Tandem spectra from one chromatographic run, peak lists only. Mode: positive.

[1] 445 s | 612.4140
612.4138 100
610.4404 8
244.1684 6
117.0914 6
609.9492 5
595.3099 5
273.1885 5
215.1476 3
601.4149 3
175.1304 3
186.1225 3
179.0689 3
233.1743 3
513.3392 3
601.9180 2
157.1235 2
609.4272 2
302.2238 2
371.2331 2
412.3748 2
331.1799 2
180.9811 2

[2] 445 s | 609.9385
607.4219 100
186.1242 97
244.1673 90
117.0960 66
447.2901 56
595.3192 48
608.4015 44
289.1390 43
389.2535 41
521.7527 41
118.0954 39
215.1339 38
429.3737 38
545.2369 37
197.1342 35
399.2476 33
99.0071 32
265.1415 32
271.1904 32
609.9307 32
295.1943 31
465.8145 31

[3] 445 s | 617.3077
617.3053 100
315.0929 23
613.9307 10
561.2416 10
269.1250 9
615.4028 8
614.4365 8
167.0684 7
337.1030 7
615.3272 7
177.0336 6
316.1009 6
568.3807 6
233.2380 5
305.2722 5
489.1798 5
562.2410 5
389.1667 5
512.8333 5
543.2242 5
190.1219 4
195.0607 4

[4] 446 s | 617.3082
617.3081 100
614.4344 14
615.4263 14
389.1738 9
269.1371 9
167.0722 7
315.0993 6
337.1071 6
259.0364 5
543.2244 5
283.2691 5
395.2300 5
580.4253 5
615.5624 4
613.9169 4
145.1048 4
568.3311 4
520.9402 3
422.3647 3
521.5219 3
209.1209 3
275.0284 3

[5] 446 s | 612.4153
612.4141 100
215.1411 7
101.0713 6
117.0896 6
315.0970 6
175.1304 6
233.1767 5
610.3944 5
609.3724 5
244.1643 4
595.3215 4
81.0306 4
193.1280 3
186.1301 3
273.1971 3
291.2167 3
567.2228 3
463.7853 3
579.3538 2
331.2027 2
360.7448 2
601.4163 2

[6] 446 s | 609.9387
595.3273 100
244.1653 91
81.0318 86
117.0910 84
607.4053 82
101.0742 51
186.1229 51
215.1505 50
233.1733 49
175.1335 48
197.1173 47
389.2454 47
337.1094 44
101.1001 40
451.8787 38
465.3550 38
174.9400 36
176.1308 36
271.2065 35
279.2081 35
512.3785 35
118.0967 34

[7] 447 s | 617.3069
617.3080 100
315.0945 30
614.4265 17
487.1703 17
613.9238 12
259.0278 10
543.2278 10
275.0359 9
115.1029 9
337.1052 9
318.1801 8
615.4320 8
317.1692 8
615.5735 7
269.1383 7
582.3635 7
411.3697 7
338.1134 7
561.2365 7
264.1801 6
302.2263 6
609.4140 6

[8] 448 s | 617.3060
617.3078 100
269.1360 19
613.9204 15
615.4196 12
259.0308 12
179.0735 11
614.4221 10
315.0921 10
317.1734 10
255.8192 10
339.6938 9
433.3275 9
615.3520 8
613.4603 8
137.1334 7
310.1843 7
430.9690 7
613.4042 7
239.1834 6
454.3329 6
468.3024 6
177.1627 6

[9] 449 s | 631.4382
629.3950 100
629.4454 78
613.4292 57
451.2515 56
269.0719 51
200.1059 50
531.3414 50
101.0695 49
367.2491 49
227.1282 47
589.1945 47
445.9338 46
288.1689 44
315.2540 44
328.2154 41
629.2844 41
186.0883 40
301.7154 40
553.4033 40
337.1073 38
407.3008 38
440.3376 38

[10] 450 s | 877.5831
877.5863 100
309.2813 11
873.4811 9
874.5976 7
127.1088 6
463.3300 6
605.3683 6
875.4769 6
412.7236 6
617.8522 6
874.6696 6
875.5474 6
407.2856 6
477.3305 6
524.4923 5
578.3433 5
595.3181 5
875.5961 5
329.0417 5
507.2804 5
575.3518 5
831.3376 5

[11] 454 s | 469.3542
469.3499 100
466.5433 26
83.0845 16
324.2862 15
453.3481 14
467.3507 14
271.2445 13
467.5297 13
81.0695 13
450.3637 12
404.3622 11
431.2942 11
179.1794 10
203.1852 10
451.3214 10
175.0911 9
466.8243 9
403.3584 9
438.2673 9
199.1423 9
282.2480 9
425.3445 9

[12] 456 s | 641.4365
641.4354 100
135.1165 7
358.2867 5
639.4493 5
630.4463 5
215.1475 4
311.2846 4
199.8488 3
249.1114 3
638.5770 3
199.1831 3
337.1046 3
178.1683 3
325.2154 3
369.2583 3
505.3622 3
183.0857 3
103.0333 3
229.1348 3
399.2837 3
174.9974 3
448.2996 3

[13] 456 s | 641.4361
641.4368 100
117.0913 10
638.9614 10
244.1669 9
233.1752 6
639.4641 6
186.1249 5
638.4296 5
175.1325 4
291.2213 4
215.1526 4
273.1871 4
302.2062 4
639.4109 3
325.2008 3
305.1606 3
630.4300 3
365.1383 3
358.2809 3
639.5626 2
634.9758 2
631.9567 2

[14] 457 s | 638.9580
638.9558 100
175.1307 89
309.2819 64
244.1649 61
215.1442 52
325.1979 47
117.0909 45
291.2142 45
149.1405 44
305.1565 39
273.1855 39
630.9452 38
636.4576 38
357.2704 36
637.3940 35
211.1412 34
635.4630 34
193.1066 32
390.2591 32
505.3298 32
389.2427 31
137.0960 30

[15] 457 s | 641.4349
641.4362 100
186.1275 8
639.4679 8
117.0895 6
215.1439 6
81.0318 5
325.1969 5
630.9537 5
175.1397 4
638.9593 4
244.1637 3
337.1042 3
639.4159 3
311.2031 3
639.3668 2
233.1733 2
273.1832 2
621.4422 2
101.0945 2
638.4388 2
541.2411 2
638.8995 2

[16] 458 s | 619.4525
117.0907 100
233.1720 56
175.1336 46
617.4375 33
204.1550 28
137.1029 22
616.4359 18
87.0419 15
291.2224 15
320.2125 14
142.9438 13
249.0792 12
157.1009 12
337.1099 10
615.5080 10
140.0411 10
317.1669 10
233.0769 10
379.3366 9
132.9870 9
617.3470 8
176.1419 8

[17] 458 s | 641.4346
641.4349 100
186.1245 12
639.4587 11
117.0902 7
325.1931 6
630.9529 5
215.1414 5
175.1340 5
621.4027 4
421.2987 4
273.1856 3
357.2903 3
331.2084 3
244.1763 3
638.9553 3
638.9081 3
199.1360 2
638.4896 2
311.3176 2
337.1145 2
505.2752 2
639.7800 2

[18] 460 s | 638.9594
175.1328 100
117.0880 96
636.5016 83
129.0527 78
621.4238 74
199.1018 70
387.2309 62
291.2182 59
186.1255 57
365.3418 52
255.1479 51
636.4531 51
313.1900 49
325.2089 49
603.4578 49
637.3527 49
445.2627 48
447.2806 46
513.3748 46
574.3659 46
605.0742 46
207.1538 45

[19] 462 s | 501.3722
483.3706 100
227.1287 76
484.3696 59
245.1340 47
313.2773 31
481.3372 23
243.1262 22
97.1037 17
125.0948 17
87.0977 15
85.0748 14
189.1124 14
483.3163 13
228.1305 12
482.3405 12
499.2575 12
83.0830 11
381.3445 10
171.1032 9
379.9453 9
485.3880 9
101.0739 8

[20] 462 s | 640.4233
640.4309 100
337.1092 36
637.4111 31
233.1728 23
101.0730 20
561.3669 19
117.0926 18
563.3832 18
638.5202 16
181.0863 15
214.1295 15
97.0662 15
175.1403 15
238.1551 15
637.9829 15
171.0121 14
177.1167 14
89.0603 14
137.0963 14
75.9426 13
353.2435 13
197.1717 13

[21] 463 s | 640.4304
117.0933 100
637.5315 98
337.1075 94
638.4249 90
305.1496 81
167.1066 79
522.6964 79
637.4185 77
638.9160 73
563.3733 71
637.4557 71
545.3564 67
394.9817 63
101.0708 60
263.0154 60
142.9484 56
214.1333 56
279.1978 56
261.1829 52
311.2992 52
630.9344 50
637.9398 50

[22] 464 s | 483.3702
483.3683 100
107.0846 19
97.1031 17
125.0970 15
481.3651 15
481.3306 14
129.0653 11
89.0614 11
439.3391 11
343.2626 10
481.2343 10
191.1029 10
252.0030 10
197.2316 9
417.0264 9
87.0368 9
275.2007 9
337.2697 9
131.1038 8
171.1177 8
481.2852 8
109.1002 8

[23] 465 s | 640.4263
640.4248 100
638.5189 22
637.5051 18
637.4400 17
339.2451 14
157.1227 14
620.4169 13
325.1946 13
638.8986 12
638.4357 12
163.1509 12
637.9478 12
214.1436 12
229.2013 12
189.1155 11
630.4580 10
621.4273 10
155.0187 9
417.3253 9
444.3251 9
569.6559 9
249.1156 9

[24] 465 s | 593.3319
593.3312 100
591.4288 13
537.2708 12
309.3248 12
101.0657 10
211.1297 10
175.1319 9
341.1969 9
87.0417 9
173.1177 8
394.6922 8
296.2920 7
133.0862 7
323.1684 6
259.2409 6
337.1076 6
153.0846 6
499.4871 6
207.1208 6
591.3297 6
89.0578 6
377.2591 5

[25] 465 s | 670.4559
670.4594 100
186.1281 14
668.4935 12
667.5065 11
117.0905 9
175.1296 7
230.9213 6
668.4454 5
189.0767 5
388.2641 5
385.2317 5
487.2438 5
233.1685 5
332.1548 5
193.1473 5
199.0967 5
421.3412 5
187.1536 5
255.2102 5
267.1546 5
327.2511 5
356.0794 5

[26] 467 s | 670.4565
670.4598 100
668.4915 14
667.9796 12
659.4627 8
667.5179 7
389.2662 6
653.4811 6
167.1054 5
505.3320 5
401.2339 5
564.3821 5
244.8551 5
634.6512 5
227.1283 4
173.0215 4
663.4263 4
616.5279 4
661.4102 4
175.1303 4
355.2567 4
593.8551 4
186.1272 4

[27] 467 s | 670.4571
670.4575 100
667.5097 10
667.9692 10
668.4783 9
81.0311 7
302.2105 6
659.9578 5
215.1427 5
233.1673 4
621.4200 3
117.0915 3
236.0756 3
391.2565 3
274.1891 3
604.4027 3
206.1436 3
668.0959 3
200.1214 3
668.5894 3
667.4222 3
273.1855 2
338.0951 2

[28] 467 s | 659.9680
117.0898 100
175.1323 41
186.1248 26
142.9463 20
657.4585 19
233.1785 18
157.1027 17
215.1456 16
115.0758 16
164.9303 15
523.4450 15
309.2865 14
447.3328 14
302.2168 13
505.3408 12
216.1531 11
305.1758 11
361.2444 11
365.1341 11
658.4500 11
176.1419 9
244.1601 9

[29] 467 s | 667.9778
523.4696 100
667.9798 62
665.4623 60
117.0926 57
524.4770 51
244.1633 41
273.1889 38
659.4797 36
549.3782 28
173.1357 28
186.1247 27
282.8432 25
664.4067 21
137.1025 19
621.3875 19
366.9862 19
523.5292 18
299.7349 17
386.8175 17
300.2234 16
381.2133 16
518.1497 16

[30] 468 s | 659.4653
117.0894 100
215.1474 92
233.1763 74
186.1244 56
175.1330 48
273.1892 44
656.5247 42
244.1700 38
302.7068 27
142.9470 25
657.4751 24
357.1280 20
659.4600 20
177.1133 18
621.4227 18
657.4224 17
657.3141 16
487.3340 16
447.3064 15
255.1601 14
313.2025 14
448.2953 14

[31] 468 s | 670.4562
670.4567 100
117.0910 10
668.4918 9
667.9779 9
244.1674 9
215.1474 6
186.1232 6
233.1709 5
667.5146 4
99.0794 4
142.9470 4
273.1781 4
234.1859 3
659.4690 3
505.3233 3
291.2364 3
462.0208 3
662.2574 3
175.1307 2
154.9027 2
360.2577 2
563.4106 2

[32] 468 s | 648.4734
337.1042 100
117.0905 20
175.1317 17
338.1147 11
233.1778 10
166.1265 6
99.0789 4
349.2624 4
117.0714 4
157.1196 4
108.0887 4
176.1493 4
173.1188 4
291.2114 3
645.4276 3
338.2045 3
645.4765 3
335.2298 3
272.2487 3
204.1510 3
449.2970 3
115.0775 2

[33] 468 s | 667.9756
667.9826 100
117.0899 72
175.1341 64
215.1465 63
523.4728 58
665.4911 56
665.4459 52
524.4810 48
659.4680 47
186.1267 42
244.1648 33
659.9573 32
302.2105 30
81.0302 30
365.1338 26
311.2881 24
665.5740 24
244.1435 23
524.5376 22
133.0972 21
337.1125 21
563.3800 21

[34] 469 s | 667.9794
175.1310 100
117.0912 87
233.1732 71
659.4756 56
524.4845 55
186.1292 53
215.1402 44
244.1649 43
523.4840 36
302.7122 32
101.0946 31
563.3756 31
299.2202 30
302.2078 27
81.0308 26
325.2025 25
665.5477 25
161.0964 24
355.1895 24
133.0851 24
545.3626 24
429.2794 23

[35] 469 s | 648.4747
337.1041 100
117.0908 50
175.1340 26
338.1087 26
233.1762 14
204.1520 9
166.1285 9
645.4980 8
262.2001 7
108.0879 6
157.1172 6
291.2182 5
143.0762 5
645.9216 5
645.4320 5
87.0383 5
159.1218 5
349.2588 5
202.9842 4
426.3302 4
600.4424 4
336.9665 4

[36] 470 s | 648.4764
337.1051 100
117.0907 22
175.1335 20
233.1762 15
137.1080 10
108.0857 9
338.1083 9
291.2176 6
146.1126 5
204.1573 5
115.0764 5
101.0966 5
309.2279 4
645.4879 4
157.1239 3
349.2605 3
99.0832 3
234.1751 3
166.1290 3
262.2021 3
176.1422 2
89.0600 2

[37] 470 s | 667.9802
667.9793 100
117.0906 67
244.1707 35
81.0305 33
157.1235 32
175.1362 27
523.4720 26
206.1421 24
186.1235 21
665.4784 19
659.4706 19
87.0446 18
215.1458 17
447.3011 17
664.4871 17
233.1755 16
524.4709 16
666.3922 15
302.2097 15
425.3357 15
387.2367 14
429.2643 14

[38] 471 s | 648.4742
337.1055 100
204.1562 14
233.1770 13
338.1098 13
117.0893 11
175.1337 11
87.0427 8
137.1059 8
99.0815 6
645.4308 6
646.4857 6
101.0957 5
157.1291 5
166.1299 5
115.0738 5
541.3858 4
108.0850 4
309.2280 4
147.8483 3
367.2668 3
291.2183 3
466.3235 3

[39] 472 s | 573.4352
573.4323 100
257.0281 34
571.4070 11
183.0335 10
211.0233 9
365.1432 8
443.2405 8
239.0175 8
369.1548 7
313.0979 7
275.0440 6
359.2051 5
81.0320 5
451.0481 5
87.0445 5
242.2874 4
82.0353 4
332.2660 4
148.9250 4
535.2343 4
166.0042 4
227.1454 4

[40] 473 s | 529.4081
529.4077 100
526.4151 8
213.1700 5
111.1108 4
133.0870 4
231.0993 4
251.0450 4
165.0889 4
299.2306 4
192.9975 4
131.0869 3
135.1014 3
187.1397 3
239.1775 3
366.8262 3
229.1242 3
304.8955 3
123.0464 3
247.0905 3
337.2692 3
462.2817 3
137.1304 3

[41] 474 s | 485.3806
485.3826 100
483.3575 5
483.2593 4
160.1458 3
105.0340 3
248.9110 3
350.3069 3
466.8374 3
261.1088 3
395.2297 3
160.9569 2
365.1400 2
482.3640 2
190.9261 2
235.2590 2
302.8067 2
465.3834 2
165.1272 2
282.8394 2
319.1932 2
347.2376 2
467.3715 2

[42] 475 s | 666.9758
523.4781 100
663.4742 98
524.4783 95
115.0743 65
621.4123 63
117.0932 59
663.5419 57
522.5245 53
186.1309 50
243.1608 49
603.6203 49
387.2411 48
665.4576 43
665.4125 39
664.4450 38
382.3459 37
135.1181 34
593.3010 34
244.1632 33
302.2044 33
365.1359 31
664.5457 31

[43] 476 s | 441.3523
441.3543 100
425.3462 14
309.2251 9
191.0854 8
393.6945 7
205.2044 7
189.0904 6
181.1509 6
233.1805 6
439.3212 6
211.1481 5
439.3840 5
355.2379 5
383.3343 5
199.1500 5
423.3242 5
438.5059 5
439.3587 5
133.0987 4
171.1211 4
193.1201 4
293.1982 4

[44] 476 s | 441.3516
441.3579 100
439.3540 34
421.3432 11
439.3192 10
231.0549 9
95.0898 8
389.1895 8
173.1398 8
109.0674 7
357.1540 6
439.4001 6
81.0707 6
409.3430 6
122.0688 5
154.0860 5
329.2420 5
339.2513 5
138.0879 5
207.8049 5
397.3566 5
403.3292 5
425.3388 5

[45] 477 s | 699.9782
699.9811 100
697.4976 18
697.0001 17
697.9981 15
337.1039 12
661.4636 10
698.4606 9
459.3183 8
101.0983 8
302.2094 8
696.4579 7
349.1960 7
157.1117 7
389.2514 7
291.2048 6
331.2132 6
253.1855 6
541.4679 6
81.0284 6
461.3385 6
401.2316 6
511.2803 6

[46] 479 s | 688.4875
117.0900 100
175.1324 46
186.1224 41
273.1888 31
244.1698 24
215.1452 22
233.1700 20
685.4686 17
291.2152 15
688.4892 14
389.2570 13
686.5092 13
135.1025 13
686.4878 13
81.0294 11
235.0621 11
302.7062 11
563.3770 10
634.3204 10
633.2781 10
686.6136 10
234.1869 9

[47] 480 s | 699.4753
699.4764 100
696.9962 12
697.4929 11
117.0922 7
175.1311 5
244.1653 5
115.0753 3
389.2502 3
459.3343 3
696.9465 3
337.1017 3
215.1471 3
233.1733 3
101.0961 2
186.1339 2
697.6312 2
164.0114 2
535.3263 2
331.2110 2
174.1301 2
150.0238 2
679.4631 2

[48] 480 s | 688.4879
117.0902 100
233.1740 54
186.1217 46
175.1324 34
81.0318 32
447.2938 24
99.0786 23
262.1970 20
331.2064 20
115.0758 18
215.1388 17
621.4296 16
685.4510 14
679.4528 14
291.2207 13
349.2527 13
244.1702 13
371.2409 11
101.0975 11
688.4954 11
234.1745 9
390.2514 9

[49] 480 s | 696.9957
697.0003 100
175.1330 59
186.1243 37
244.1689 28
688.4768 27
389.2534 25
233.1729 24
694.5280 22
117.0895 18
115.0750 17
331.2301 16
337.1006 15
273.1888 15
313.2001 14
695.4562 13
302.7031 12
695.0196 12
87.0437 11
688.9952 11
215.1378 10
313.2689 10
680.4739 10

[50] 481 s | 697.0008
697.0044 100
117.0905 76
175.1309 53
688.9872 45
244.1675 34
337.1043 31
563.3708 27
505.3379 25
302.7050 25
81.0286 21
688.4937 21
693.4348 20
331.7285 20
215.1436 20
679.4423 18
157.1109 17
234.1762 17
621.4198 17
291.2185 16
244.1362 16
273.1911 16
694.5195 15

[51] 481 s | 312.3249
312.3237 100
149.0604 35
105.0333 10
310.3184 9
279.1705 8
142.9288 8
154.9872 7
229.1159 7
293.2263 7
109.0991 6
177.1525 6
222.0640 6
167.1391 6
250.1499 6
300.2411 6
117.9568 5
231.2118 5
84.1178 5
126.9641 5
161.1369 5
192.1803 5
88.0771 5

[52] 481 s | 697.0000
697.0016 100
117.0910 60
175.1318 37
302.2069 36
215.1462 32
186.1237 29
233.1730 26
688.9850 25
331.2267 23
81.0333 20
688.4816 20
679.4576 18
244.1655 18
545.3648 17
505.3339 16
337.1015 16
447.2991 15
662.5224 15
694.5065 15
349.1859 14
622.4431 14
159.1391 13

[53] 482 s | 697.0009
696.9985 100
117.0910 68
175.1334 51
233.1741 37
505.3276 26
176.1371 25
313.1969 24
331.2273 22
186.1293 21
654.5087 19
677.4318 17
329.2364 17
197.1177 16
505.3674 16
273.1846 16
274.1878 16
216.1534 15
371.2438 15
447.2924 15
262.1972 14
389.2640 14
244.1698 14

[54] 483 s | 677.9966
365.1352 100
117.0907 35
337.1089 33
233.1754 21
175.1334 15
536.5471 15
166.1297 12
366.1386 11
99.0817 9
338.1081 9
262.1980 8
535.4711 7
676.4960 7
291.2169 6
676.4514 6
309.2270 5
101.0928 5
115.0781 5
292.2090 5
123.1174 4
224.1678 4
536.5057 4

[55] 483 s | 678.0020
365.1356 100
337.1045 35
117.0914 22
366.1410 19
233.1741 15
536.5375 10
175.1357 10
166.1278 9
675.4464 8
338.1107 7
99.0801 7
262.1970 7
204.1579 7
537.4843 7
291.2168 6
115.0768 6
535.4689 5
675.5000 5
425.2994 4
157.1174 4
339.1080 4
538.4772 4

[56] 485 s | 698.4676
698.4700 100
695.9963 23
447.2937 20
244.1696 15
233.1789 13
696.4613 10
696.5490 9
696.5849 9
696.5076 8
337.1008 8
695.4925 7
99.0792 7
81.0309 7
101.0637 6
402.3645 6
623.4093 6
688.4958 6
187.1277 6
563.3575 6
679.4638 6
337.1312 5
389.2526 5

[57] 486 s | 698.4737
698.4703 100
695.9908 26
695.4570 24
696.4913 21
117.0920 14
186.1236 14
244.1664 12
214.1352 12
695.5301 10
337.0716 10
355.2738 10
272.1793 10
337.1116 9
255.1559 9
215.1481 8
486.3765 8
143.1054 8
175.1360 8
309.2366 8
696.6183 8
229.1389 8
545.3663 8

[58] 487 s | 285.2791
285.2811 100
83.0841 26
107.0826 14
103.0736 13
209.1904 10
261.8898 10
146.1257 10
135.1150 9
81.0712 9
281.9027 8
163.1419 8
85.0986 8
129.0820 8
263.8806 8
141.1696 7
115.9627 7
89.0572 6
97.0957 6
142.9814 6
175.0067 6
201.1874 6

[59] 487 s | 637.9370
87.0441 100
635.4534 57
637.9429 55
140.0810 13
233.1822 12
229.1481 11
635.4073 11
538.5157 10
200.1161 9
177.1169 9
283.2614 9
117.1506 8
337.0964 8
634.4398 8
200.2453 7
281.1700 7
383.3669 7
563.3751 7
580.0650 7
117.0910 7
287.6825 7
380.8667 7

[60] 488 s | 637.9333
637.9337 100
87.0436 50
635.4617 46
203.1282 36
258.1686 33
145.0912 26
618.4457 17
429.3390 13
175.1302 13
475.2819 13
183.0669 12
634.4269 11
80.0514 11
329.2376 11
506.6510 11
625.4603 11
90.9633 10
101.0567 10
229.1445 10
379.1828 10
519.3739 10
117.0878 10

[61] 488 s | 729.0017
729.0063 100
725.6177 13
727.0195 10
117.0909 10
718.0067 9
215.1546 9
727.4765 8
726.5276 8
726.4952 7
233.1730 7
186.1243 6
101.0990 6
244.1703 6
726.0541 6
337.1075 6
147.0024 6
397.2785 6
455.3174 5
725.4604 5
717.5128 5
309.2123 4
365.1433 4

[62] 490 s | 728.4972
728.4963 100
726.0266 21
726.5191 13
175.1336 8
117.0911 7
724.6034 5
186.1237 4
215.1406 4
233.1770 4
725.6052 3
717.5178 3
725.5115 3
273.1774 3
487.3221 3
717.9965 3
157.1256 2
81.0321 2
340.2595 2
447.2991 2
244.1664 2
718.5341 2
418.7907 2

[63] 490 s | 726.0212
723.6031 100
117.0900 85
726.0219 65
175.1349 40
186.1253 28
724.4106 25
723.3910 25
244.1693 23
679.4719 22
215.1508 20
349.2612 18
273.1844 17
447.2942 16
563.3591 16
505.3280 14
233.1571 14
724.0383 13
724.3715 13
81.0300 13
204.1542 13
133.0895 13
255.1637 13

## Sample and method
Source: Homo sapiens
Mass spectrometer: maXis
This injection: material: feces
Study: Danone fermentation study
Repository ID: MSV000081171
